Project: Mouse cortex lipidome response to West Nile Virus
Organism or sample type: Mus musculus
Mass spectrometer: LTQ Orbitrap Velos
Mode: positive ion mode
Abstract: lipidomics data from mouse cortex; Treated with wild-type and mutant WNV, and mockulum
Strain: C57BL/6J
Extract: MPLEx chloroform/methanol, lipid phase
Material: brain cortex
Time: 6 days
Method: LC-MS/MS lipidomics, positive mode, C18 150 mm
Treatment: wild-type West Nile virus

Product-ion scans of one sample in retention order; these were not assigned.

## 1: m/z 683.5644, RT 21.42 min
peak_mz	Relative intensity [%]
172.1887	11
198.1034	8
280.2109	6
282.3026	6
292.2279	6
294.2579	8
296.2884	10
310.2006	5
346.3185	7
354.2598	6
418.3660	9
483.4333	5
542.4628	9
563.5089	5
585.5815	11
596.3072	11
607.7771	7
623.3787	5
624.3967	8
625.5880	100
647.4068	6
665.5833	27

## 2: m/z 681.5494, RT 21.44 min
peak_mz	Relative intensity [%]
184.0627	12
212.0214	8
292.2013	50
293.1691	10
308.1626	9
310.2382	22
342.2282	9
441.2023	10
481.3914	12
503.5864	10
509.2347	8
540.6031	20
565.3082	14
583.6071	12
605.7236	10
614.4266	12
621.7452	9
623.5129	100
636.6516	17
637.5183	14
645.5245	15
663.4218	31

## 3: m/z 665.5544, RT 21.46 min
peak_mz	Relative intensity [%]
276.2592	15
294.3556	16
309.8992	15
365.7121	18
368.1891	27
437.2167	15
443.3636	18
524.5215	21
533.0626	39
536.4677	18
567.8058	31
571.5945	31
578.2796	18
589.5392	24
605.4943	20
607.4598	100
609.6923	43
620.2657	71
622.3455	24
629.5358	58
647.5305	51
648.4274	14

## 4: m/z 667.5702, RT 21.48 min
peak_mz	Relative intensity [%]
179.2153	63
248.0981	35
295.3187	26
328.0823	42
339.2590	30
403.2446	27
420.4441	36
465.4903	23
474.1161	24
482.2285	28
513.5355	23
519.1998	28
526.3228	26
569.4117	52
582.2042	28
591.4545	100
609.5101	85
610.2039	24
611.3585	35
623.2296	31
631.6229	49
649.5759	97

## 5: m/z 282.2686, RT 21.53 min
peak_mz	Relative intensity [%]
149.1452	2
185.1371	2
245.2328	5
246.2384	8
247.1919	42
264.2431	18
265.2163	100

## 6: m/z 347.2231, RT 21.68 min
peak_mz	Relative intensity [%]
142.1200	3
144.1452	3
170.0324	13
206.0841	41
208.2615	2
264.1458	52
329.2523	2
330.1545	100
331.0632	10

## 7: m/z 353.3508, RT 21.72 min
peak_mz	Relative intensity [%]
95.1024	6
165.1626	4
169.1772	5
170.0732	17
191.0731	8
199.0796	6
201.2425	15
233.1063	2
235.2153	12
263.1326	40
265.2664	4
279.3239	7
281.1892	100
287.2286	12
289.2547	5
293.1787	4
317.3695	8
318.2950	7
335.1470	80
336.3741	58
337.3271	13
348.9454	6

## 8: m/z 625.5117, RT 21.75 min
peak_mz	Relative intensity [%]
106.8561	36
109.1010	100
121.1017	40
128.1064	88
155.1061	50
163.1108	55
170.1181	36
172.1330	56
181.1208	57
184.0725	46
186.1696	35
191.1065	65
214.9664	35
277.2157	64
279.2371	39
344.1131	36
353.0801	43
436.4221	36
440.3378	38
461.5380	35
522.9852	36
549.8245	35

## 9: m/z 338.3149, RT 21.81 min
peak_mz	Relative intensity [%]
135.0776	3
212.1584	5
220.2783	3
226.0239	3
227.0570	5
228.1709	4
233.1473	8
236.1270	3
239.8903	7
242.1356	7
254.0495	8
264.0974	3
267.2175	7
268.0837	9
279.2958	8
285.2405	6
293.6823	6
295.1609	3
303.2945	33
320.2521	36
321.2721	100
322.1240	5

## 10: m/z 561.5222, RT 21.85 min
peak_mz	Relative intensity [%]
245.2812	5
246.2872	7
247.1886	4
263.1911	6
264.2368	14
265.2304	5
280.3066	80
281.2306	100
282.2501	69
335.2360	3
364.2761	3
365.2992	3
367.2718	3
419.2821	3
443.2561	4
498.4285	6
501.4837	4
516.4192	3
526.6307	5
529.5057	4
543.4412	19
544.5072	25

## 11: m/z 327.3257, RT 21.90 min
peak_mz	Relative intensity [%]
133.0768	8
190.1664	15
212.1766	42
251.0858	10
255.2592	84
282.3064	82
292.3638	94
309.3405	100
310.3056	33

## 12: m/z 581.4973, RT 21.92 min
peak_mz	Relative intensity [%]
225.1981	11
302.2966	20
341.1834	18
354.4251	14
392.3346	22
393.3427	25
423.3977	10
440.3716	93
443.2490	20
469.3143	13
493.4709	11
521.2950	18
522.1916	16
523.4493	32
525.0654	62
526.3185	14
536.4512	13
540.0274	13
545.5757	16
549.4276	23
563.4032	100
564.4113	19

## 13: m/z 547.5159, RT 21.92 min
peak_mz	Relative intensity [%]
104.1071	2
146.9814	100
147.9850	11
266.1364	4
292.1802	2
319.1853	2
341.3040	18
342.3075	49
364.2885	2
437.6923	2
461.2628	5
487.2785	8
488.2818	65

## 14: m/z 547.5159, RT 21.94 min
peak_mz	Relative intensity [%]
487.3106	15
488.3069	100
492.2071	2
529.3949	7
530.4815	4

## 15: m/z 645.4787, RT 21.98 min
peak_mz	Relative intensity [%]
165.1121	3
194.1146	10
206.1148	6
208.1066	4
220.1303	8
222.1096	3
236.1250	11
248.1251	3
250.1406	6
266.1353	4
278.1356	100
306.1667	11
318.2398	15
332.2184	3
334.2342	6
348.2137	16
349.2218	3
350.2294	11
377.2405	6
477.3286	6
491.3440	11
645.4785	52

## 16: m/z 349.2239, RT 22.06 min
peak_mz	Relative intensity [%]
170.1528	9
207.1380	6
208.0591	31
265.3336	8
266.2009	39
331.2464	35
332.2025	100

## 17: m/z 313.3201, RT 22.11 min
peak_mz	Relative intensity [%]
91.1092	12
135.0157	23
168.9575	6
170.9281	22
183.0566	30
201.1436	31
211.1742	33
214.2722	11
215.0632	53
241.2569	28
270.1268	14
271.0271	63
272.6959	17
281.1440	10
283.0488	16
295.2581	100
296.2103	24

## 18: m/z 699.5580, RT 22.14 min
peak_mz	Relative intensity [%]
109.1008	7
124.9996	5
147.1160	3
155.1064	3
174.0314	3
181.0256	23
184.0729	81
185.0766	13
227.0468	3
230.0930	13
283.1084	13
313.1191	22
338.1867	3
368.2017	6
369.1815	100
525.1801	5
542.2051	36
581.2407	20
598.2675	79
637.3033	34
654.3303	61
683.1928	7

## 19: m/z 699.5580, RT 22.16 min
peak_mz	Relative intensity [%]
184.0450	27
279.1064	9
302.1125	11
349.9944	14
494.2433	14
515.3583	21
541.5672	13
542.4375	11
559.5204	23
568.3745	12
602.5044	29
613.5875	15
614.4027	19
641.6660	36
643.5810	21
654.2980	54
655.5480	18
656.6342	19
659.5263	16
664.5421	19
682.5425	100
683.5858	13

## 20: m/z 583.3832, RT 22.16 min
peak_mz	Relative intensity [%]
147.1166	5
148.1199	4
239.0463	5
240.0498	4
296.1125	3
337.0233	16
338.0266	19
339.0279	14
393.0854	16
394.0888	30
395.0911	28
469.1171	3
470.1205	13
471.1227	19
525.1783	4
526.1830	40
527.1855	100

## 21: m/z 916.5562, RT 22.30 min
peak_mz	Relative intensity [%]
393.0844	5
469.1031	3
525.1774	19
526.1581	2
581.2409	100
637.3016	25

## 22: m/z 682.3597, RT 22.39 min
peak_mz	Relative intensity [%]
393.0852	4
525.1781	18
581.2407	100
637.3029	48

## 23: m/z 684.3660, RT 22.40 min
peak_mz	Relative intensity [%]
148.9079	3
287.9910	2
417.2691	2
469.0983	5
525.1537	4
526.1826	7
527.1857	14
581.2327	7
582.2472	32
583.2474	100
595.6667	2
637.2812	2
638.2995	5
639.3102	56

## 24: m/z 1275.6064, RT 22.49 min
peak_mz	Relative intensity [%]
393.2943	2
470.4658	2
525.2917	7
526.1978	11
527.2599	4
581.2531	35
582.3449	24
583.2209	17
637.3688	50
638.3228	100
639.3359	57
640.4982	2

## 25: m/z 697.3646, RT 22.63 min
peak_mz	Relative intensity [%]
598.5658	15
622.6619	42
641.5208	100
659.1260	57

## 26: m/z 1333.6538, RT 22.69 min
peak_mz	Relative intensity [%]
697.4521	69
714.3765	68
783.1108	33
1007.7429	21
1013.5533	29
1179.6382	100
1279.1851	39
1315.9971	18

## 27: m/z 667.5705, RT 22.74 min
peak_mz	Relative intensity [%]
172.0984	13
184.0075	10
241.1917	11
256.2291	11
259.1882	16
276.1868	10
277.3383	13
278.2357	25
279.2371	12
280.3506	23
294.2708	16
295.1996	14
296.2762	100
312.3631	11
353.2394	12
354.3690	20
355.2995	10
370.3926	14
573.6465	10
591.5779	87
609.5891	89
650.3096	10

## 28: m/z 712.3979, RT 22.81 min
peak_mz	Relative intensity [%]
184.0056	55
409.9630	14
444.1762	14
445.2554	23
454.5384	15
474.2814	14
570.4144	19
571.5530	47
589.6163	18
592.3798	19
613.5444	26
614.6890	35
627.7909	16
633.1547	19
635.5294	20
641.7136	20
653.4301	30
654.3650	29
668.5687	27
669.6493	17
693.7805	40
694.6066	100

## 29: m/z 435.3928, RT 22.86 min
peak_mz	Relative intensity [%]
154.0558	41
171.0677	100
322.9406	2
400.3039	3
417.3814	6
418.3654	74

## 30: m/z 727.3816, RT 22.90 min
peak_mz	Relative intensity [%]
91.0748	4
99.0648	4
101.9251	4
131.1150	4
177.8832	5
184.0739	5
217.1864	5
302.1864	4
313.1207	7
332.1461	4
335.2846	5
369.1812	37
372.2123	4
444.5248	4
525.1568	11
557.2029	23
613.2667	87
669.3301	100
674.5655	4
691.8195	5
727.3727	8

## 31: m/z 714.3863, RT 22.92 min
peak_mz	Relative intensity [%]
181.0257	4
245.0933	3
283.1091	5
313.1197	11
339.1713	2
369.1819	56
557.2059	31
613.2683	100
669.3309	99

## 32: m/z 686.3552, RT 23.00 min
peak_mz	Relative intensity [%]
184.0723	24
230.0703	10
233.1311	13
341.2022	12
386.2066	19
401.0252	13
421.2712	10
428.8461	15
431.1786	49
496.3060	11
544.6832	16
545.4077	32
546.4108	21
572.4025	8
626.6002	19
628.6060	19
643.5172	23
653.5315	11
654.7847	14
667.5037	23
668.4573	47
669.3990	100

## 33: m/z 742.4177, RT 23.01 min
peak_mz	Relative intensity [%]
104.1063	3
184.0726	24
237.7389	3
261.1593	3
287.0432	3
313.1182	8
341.0349	3
341.3073	4
369.1809	45
373.4095	3
433.1110	3
557.2056	19
600.4269	8
601.4638	5
613.2672	91
614.2354	3
659.2681	3
660.2870	6
669.3294	100
698.4044	3
699.4313	11
708.6736	3

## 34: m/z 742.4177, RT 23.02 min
peak_mz	Relative intensity [%]
585.9166	2
602.5206	4
618.5533	6
620.6018	4
645.4325	5
669.4194	25
670.3856	100
698.4091	10
700.6031	6
724.6243	4
725.6187	4

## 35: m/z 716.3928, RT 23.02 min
peak_mz	Relative intensity [%]
181.0254	40
182.0285	13
184.0728	52
189.0311	6
245.0930	10
246.0964	5
283.1083	10
284.1120	11
285.1134	5
313.1187	31
314.1221	34
315.1253	21
369.1813	58
370.1849	91
371.1871	73
503.1476	5
557.2062	6
558.2076	41
559.2112	59
614.2693	30
615.2731	100
671.3351	37

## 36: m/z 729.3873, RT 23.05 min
peak_mz	Relative intensity [%]
669.3611	11
670.3711	100
671.3641	57

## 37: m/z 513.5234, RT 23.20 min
peak_mz	Relative intensity [%]
256.1968	55
257.2098	100
258.2321	65
513.5178	3

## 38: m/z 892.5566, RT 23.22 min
peak_mz	Relative intensity [%]
183.1968	3
184.0729	18
229.1811	3
232.0808	3
248.2596	3
256.2625	60
257.2661	31
258.2688	5
393.0818	7
405.2039	3
503.5260	3
525.1794	21
580.2305	4
581.2404	100
592.9713	4
635.2859	7
636.2916	26
637.2968	60
645.7410	3
709.4597	5
718.8797	3
764.9838	3

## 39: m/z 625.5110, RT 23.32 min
peak_mz	Relative intensity [%]
184.0443	5
188.1297	5
202.1404	6
280.2918	8
294.2560	15
296.2815	17
310.2991	6
312.3088	8
339.2405	7
341.3477	9
342.3154	12
370.1796	5
433.0521	5
467.3912	19
483.7344	11
484.4338	39
497.4313	18
575.4977	5
589.4908	9
607.4103	67
608.4583	13
625.5062	100

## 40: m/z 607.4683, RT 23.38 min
peak_mz	Relative intensity [%]
184.0533	18
212.1324	8
265.2686	11
268.2425	6
294.0822	14
312.3434	4
314.3374	6
328.2905	9
352.2179	4
395.2760	3
420.4755	4
422.3021	4
491.4897	16
510.4066	4
533.9155	5
550.8675	11
551.4935	12
561.5308	4
572.4948	7
589.5812	23
590.4086	7
607.4641	100

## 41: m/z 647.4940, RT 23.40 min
peak_mz	Relative intensity [%]
184.0728	100
194.0572	35
350.2007	45
352.1014	18
382.2189	28
392.2671	21
445.4275	21
451.2446	14
481.1342	19
491.4042	16
506.2776	15
507.4730	58
544.1494	20
562.4261	17
577.3921	19
590.9825	25
594.0968	19
605.5919	22
611.6896	21
629.5209	51
630.4615	41
644.1970	17

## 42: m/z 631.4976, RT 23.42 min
peak_mz	Relative intensity [%]
104.1068	1
194.1150	2
206.1146	7
208.1303	5
220.1303	12
221.1339	2
234.1462	1
236.1245	1
250.1409	6
263.1450	1
264.1566	7
278.1722	3
318.2397	6
320.2560	1
334.2344	7
336.2509	1
350.2293	2
389.2763	20
487.2778	1
487.3859	1
613.4857	1
631.5005	100

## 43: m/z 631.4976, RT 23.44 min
peak_mz	Relative intensity [%]
208.1127	5
220.0778	11
250.0800	12
264.1678	7
293.1483	8
317.1760	8
318.3082	48
319.2862	9
320.1925	14
334.1868	100
335.3479	9
350.2316	14
376.1646	9
389.2653	44
446.5073	6
447.3088	15
545.3328	7
568.4440	9
571.8113	11
573.3718	9
613.5895	9
614.4512	8

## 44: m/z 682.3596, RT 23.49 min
peak_mz	Relative intensity [%]
244.0252	32
313.3200	27
342.1780	42
392.3696	26
499.4024	42
505.0855	31
520.6535	28
524.3765	37
530.0416	44
541.4406	31
556.4756	49
597.1207	30
623.3829	38
625.4760	25
640.4749	69
646.7328	24
649.5145	100
650.5851	40
651.3945	28
663.3906	64
664.4751	73
665.8205	25

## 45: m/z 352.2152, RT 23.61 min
peak_mz	Relative intensity [%]
123.0219	5
149.1960	10
155.0497	10
205.1479	10
224.2209	6
226.0915	6
242.2722	8
263.2520	4
268.1030	10
275.2683	9
277.2058	4
280.3232	100
282.1912	5
291.0252	4
292.1526	15
299.2776	8
307.0640	9
316.2938	11
317.1895	12
334.2507	8
335.3528	88
345.1443	11

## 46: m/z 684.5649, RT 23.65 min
peak_mz	Relative intensity [%]
188.0460	6
202.1694	4
221.1230	6
280.2416	4
313.1639	7
340.9884	8
355.0183	25
391.3979	8
393.3849	4
429.0955	100
444.9778	10
523.4031	5
543.2944	11
569.3870	7
586.5116	4
626.5824	45
639.4056	21
641.3393	15
652.6293	5
654.3189	6
666.4529	24
667.4407	6

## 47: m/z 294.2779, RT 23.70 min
peak_mz	Relative intensity [%]
156.1015	5
161.0243	5
163.0755	5
168.1225	7
170.1496	7
175.1505	6
177.1737	6
179.2064	5
182.1104	11
184.1721	6
189.1759	5
193.2056	7
196.1982	9
198.1266	6
210.1376	13
224.2080	6
245.2109	6
259.1720	34
263.2693	7
265.2029	45
276.1718	24
277.1873	100

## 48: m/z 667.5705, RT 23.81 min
peak_mz	Relative intensity [%]
194.9375	8
225.1531	8
264.1257	9
328.0202	14
368.0475	9
420.4856	12
486.2653	7
527.5691	15
528.2898	8
539.2158	7
553.4247	9
561.4510	6
573.6316	13
593.4894	14
607.2584	100
608.6061	20
609.6163	6
611.3043	6
612.1431	5
631.5994	6
649.3601	6
650.5862	13

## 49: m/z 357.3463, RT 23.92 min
peak_mz	Relative intensity [%]
131.0029	4
203.0585	15
209.2132	13
211.1165	7
245.1910	7
268.1007	14
269.8447	3
297.1913	8
301.2236	7
327.2602	5
329.3506	21
338.9902	9
340.1973	15
357.3490	100

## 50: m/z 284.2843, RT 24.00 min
peak_mz	Relative intensity [%]
115.0515	2
128.0428	2
129.1076	2
135.0277	2
143.1314	3
151.1390	2
152.1942	2
164.0727	3
171.0982	3
185.1425	2
192.1276	3
199.2303	3
213.2390	3
228.2042	3
247.1773	6
248.2320	27
249.2043	54
266.1942	62
267.2204	100

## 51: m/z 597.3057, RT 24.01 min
peak_mz	Relative intensity [%]
161.8203	33
166.9133	36
186.0900	33
201.2090	28
216.0290	28
253.0746	32
282.2729	51
284.2936	33
318.2347	40
341.2997	49
342.3043	100
383.6887	31
393.0849	32
455.1344	53
502.2794	32

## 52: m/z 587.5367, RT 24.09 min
peak_mz	Relative intensity [%]
149.1478	13
201.1108	13
305.2144	19
320.1979	17
321.0804	41
341.3883	26
342.3711	40
367.2896	11
395.3680	12
396.3292	46
433.1839	11
446.8638	17
447.5188	11
455.4461	14
489.3426	62
490.3857	15
499.4733	19
527.3242	25
542.3123	45
545.1516	16
569.4778	100
570.4443	76

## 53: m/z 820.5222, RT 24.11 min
peak_mz	Relative intensity [%]
184.1195	4
287.0730	6
341.3180	5
523.1850	4
538.3865	6
539.5400	21
549.3038	6
633.5607	4
635.1006	6
635.7073	18
676.5043	8
679.5463	8
722.7800	4
758.5225	4
760.5311	8
761.5576	100
776.5121	5
777.5566	5
788.4803	14
789.4774	5
802.5354	47
803.3770	11

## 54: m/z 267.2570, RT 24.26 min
peak_mz	Relative intensity [%]
109.0767	3
111.1040	3
112.1356	7
126.1111	4
127.0373	2
135.1674	3
136.0859	3
141.0710	5
152.1541	5
153.1660	4
156.2024	2
169.1968	9
178.1816	9
180.1089	6
193.1730	4
247.2598	20
249.3046	100
249.9813	3

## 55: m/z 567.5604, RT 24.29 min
peak_mz	Relative intensity [%]
184.0425	11
243.2584	3
283.2545	9
284.2939	4
285.3192	8
309.3328	3
387.2821	3
414.3599	3
416.9045	7
426.3668	23
495.4862	33
497.0724	4
498.1857	4
508.3817	4
515.4587	3
522.5614	3
531.3386	6
535.2685	3
549.3612	6
550.2734	3
562.0699	3
567.5684	100

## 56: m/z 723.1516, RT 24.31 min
peak_mz	Relative intensity [%]
157.0857	5
164.8524	5
184.0727	39
186.7806	5
201.9212	5
250.9775	5
301.2516	100
342.2328	5
415.0609	6
422.9645	5
441.8862	15
603.5247	12
620.4558	6
625.5142	10
639.1435	5

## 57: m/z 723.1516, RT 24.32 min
peak_mz	Relative intensity [%]
159.0209	8
184.0696	20
189.0338	8
341.3202	8
439.4537	11
464.1255	8
537.6753	16
581.5031	22
582.5083	23
593.4105	10
599.4792	9
624.5076	30
625.4846	40
662.3228	10
663.2820	13
679.5248	15
689.7625	8
690.4896	9
691.2355	14
704.4277	100
705.5314	84
713.4689	10

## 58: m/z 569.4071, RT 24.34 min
peak_mz	Relative intensity [%]
275.2102	1
301.9996	3
303.1263	4
303.8585	2
307.9529	4
334.0285	2
353.3247	5
363.1688	1
416.2453	2
439.6652	2
465.4516	3
482.1598	8
497.4034	5
506.7831	2
507.3896	2
508.1815	3
509.1020	1
526.1124	2
551.1126	4
552.2613	9
554.4983	3
569.4019	100

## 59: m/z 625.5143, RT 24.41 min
peak_mz	Relative intensity [%]
169.1302	13
221.1804	18
223.0997	16
245.2712	22
318.1029	14
339.3903	100
342.2050	15
343.0824	20
344.3807	46
437.2876	28
443.6560	30
503.2617	29
508.4615	18
514.0998	19
527.1575	16
565.2884	25
567.3835	13
568.4391	18
569.4131	24
599.7120	15
607.3258	94
608.9110	23

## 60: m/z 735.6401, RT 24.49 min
peak_mz	Relative intensity [%]
299.3317	17
324.1910	20
400.2896	21
431.1953	22
479.3105	39
494.4051	16
527.0941	19
545.3893	22
546.2275	24
565.1830	54
596.3241	21
603.5377	24
615.6035	31
630.3934	21
638.0023	50
661.3873	23
675.4634	25
676.4718	18
679.3311	76
685.1134	20
717.4023	61
718.5250	100

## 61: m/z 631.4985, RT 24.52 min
peak_mz	Relative intensity [%]
180.0991	1
194.1147	4
206.1146	15
207.1182	1
208.1304	5
220.1302	16
221.1367	2
234.1456	2
236.1250	2
250.1409	27
262.1400	1
263.1441	1
318.2397	11
319.2443	1
320.2557	5
334.2344	11
336.2507	2
349.2451	1
350.2289	1
363.2607	2
588.2910	1
631.5003	100

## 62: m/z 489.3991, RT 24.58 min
peak_mz	Relative intensity [%]
457.3878	1
458.4141	1
489.3966	100

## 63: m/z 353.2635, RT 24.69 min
peak_mz	Relative intensity [%]
241.2511	27
243.0535	33
274.1782	67
281.2082	42
283.1302	15
297.1128	100
307.3477	34
326.1833	81
335.2030	65
